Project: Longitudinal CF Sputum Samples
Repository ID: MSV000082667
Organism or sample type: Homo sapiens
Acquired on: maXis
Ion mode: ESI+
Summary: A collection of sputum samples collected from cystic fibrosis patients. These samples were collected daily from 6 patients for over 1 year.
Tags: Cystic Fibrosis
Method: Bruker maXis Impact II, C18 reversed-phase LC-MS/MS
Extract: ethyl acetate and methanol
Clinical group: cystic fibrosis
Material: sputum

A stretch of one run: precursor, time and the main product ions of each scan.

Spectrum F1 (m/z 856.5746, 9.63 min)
856.5757	999;
854.5667	18;
580.2444	19;
504.3058	17;
483.2503	20;
433.3416	20;
363.1755	30;
339.1414	22;
276.2006	18;
251.1284	21;
235.1282	21;
218.0521	18;
207.0749	18;
197.0826	20;
184.0719	237;
165.0548	22;
163.0332	18;
95.0895	24

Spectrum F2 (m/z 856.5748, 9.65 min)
856.5732	999;
854.5616	17;
854.4767	17;
844.0217	17;
599.5229	16;
597.2900	15;
439.2340	15;
391.3599	15;
387.2821	17;
385.1743	16;
327.1750	15;
305.9779	17;
273.2368	20;
253.1014	18;
219.1373	17;
184.0711	259;
129.0696	15;
88.0375	17

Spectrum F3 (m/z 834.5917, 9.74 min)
832.5668	60;
816.5821	104;
771.5090	38;
533.3191	60;
494.4831	41;
493.4879	131;
492.4738	325;
475.4651	38;
474.4625	59;
341.1482	42;
265.2704	71;
264.2703	153;
252.2665	43;
237.2389	42;
236.2350	112;
185.0747	86;
184.0735	999;
183.0955	35

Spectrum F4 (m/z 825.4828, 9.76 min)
825.4800	362;
770.4807	126;
769.4741	141;
646.4865	105;
645.4811	230;
641.5352	67;
517.3446	126;
378.2682	66;
347.1086	64;
329.1468	84;
306.9835	308;
305.9799	999;
263.2365	71;
206.0567	93;
184.0736	723;
146.9796	138;
137.0645	72;
124.1212	81

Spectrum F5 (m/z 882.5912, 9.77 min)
882.5922	999;
879.6969	46;
828.5416	46;
726.5604	58;
725.5600	92;
577.2672	54;
477.1954	45;
450.2554	49;
407.2072	58;
391.1931	44;
384.1621	50;
355.2262	72;
239.0702	45;
215.1505	57;
184.0704	62;
165.9943	50;
137.1335	48;
86.0943	50

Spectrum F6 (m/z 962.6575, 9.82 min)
725.5621	30;
666.4808	31;
495.2985	243;
489.3905	30;
475.3190	25;
474.3209	237;
473.3175	999;
417.2532	109;
361.1900	35;
184.0742	28

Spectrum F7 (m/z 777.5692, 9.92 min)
777.5777	158;
775.5860	41;
775.5087	34;
774.5569	46;
773.6149	33;
637.3395	32;
596.4789	37;
576.5699	29;
462.2338	29;
423.3030	33;
390.2702	33;
389.3070	36;
387.2911	50;
353.1602	31;
299.2181	30;
185.0784	35;
184.0727	999;
97.0986	37

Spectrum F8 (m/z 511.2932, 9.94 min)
511.2917	999;
295.1404	118;
281.1342	96;
278.0065	90;
268.1130	82;
255.0910	95;
252.2670	128;
251.1231	123;
249.0674	86;
223.1328	121;
223.0878	96;
209.0757	151;
189.0038	100;
184.0772	150;
184.0294	84;
181.0867	84;
163.0740	84;
125.0716	86

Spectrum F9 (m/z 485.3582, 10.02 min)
485.3591	999;
394.2581	33;
375.2126	63;
325.1973	37;
319.1465	64;
295.1555	34;
288.8132	34;
223.0939	56;
221.0808	50;
184.0702	55;
179.0679	46;
165.1038	39;
123.0410	42;
121.0609	56;
116.9571	37;
101.0537	33;
97.0637	60;
72.0893	35

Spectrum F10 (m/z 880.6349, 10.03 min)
725.5652	46;
558.5313	52;
557.5358	304;
556.5248	999;
543.2621	32;
540.5176	38;
539.5174	199;
538.5183	590;
520.5192	65;
463.3669	29;
413.1766	38;
323.1825	28;
318.2964	69;
306.2575	30;
305.9734	34;
300.2892	74;
282.2791	54;
184.0740	145

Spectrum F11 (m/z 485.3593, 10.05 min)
485.3599	999;
448.4256	41;
447.4132	24;
431.2588	45;
382.3607	27;
376.2074	183;
375.2070	646;
326.2990	40;
323.1569	29;
320.1523	83;
319.1436	366;
291.1908	24;
285.9268	42;
264.0847	41;
263.0821	198;
223.1325	24;
147.1156	31;
109.0250	27

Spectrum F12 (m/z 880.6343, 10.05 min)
725.5496	34;
718.5797	21;
666.4916	22;
558.5327	96;
557.5358	244;
556.5264	999;
540.5195	48;
539.5220	134;
538.5200	318;
520.5109	24;
319.2930	24;
300.2814	52;
283.1163	22;
282.2760	56;
264.2689	25;
256.2563	31;
197.0826	24;
184.0726	30
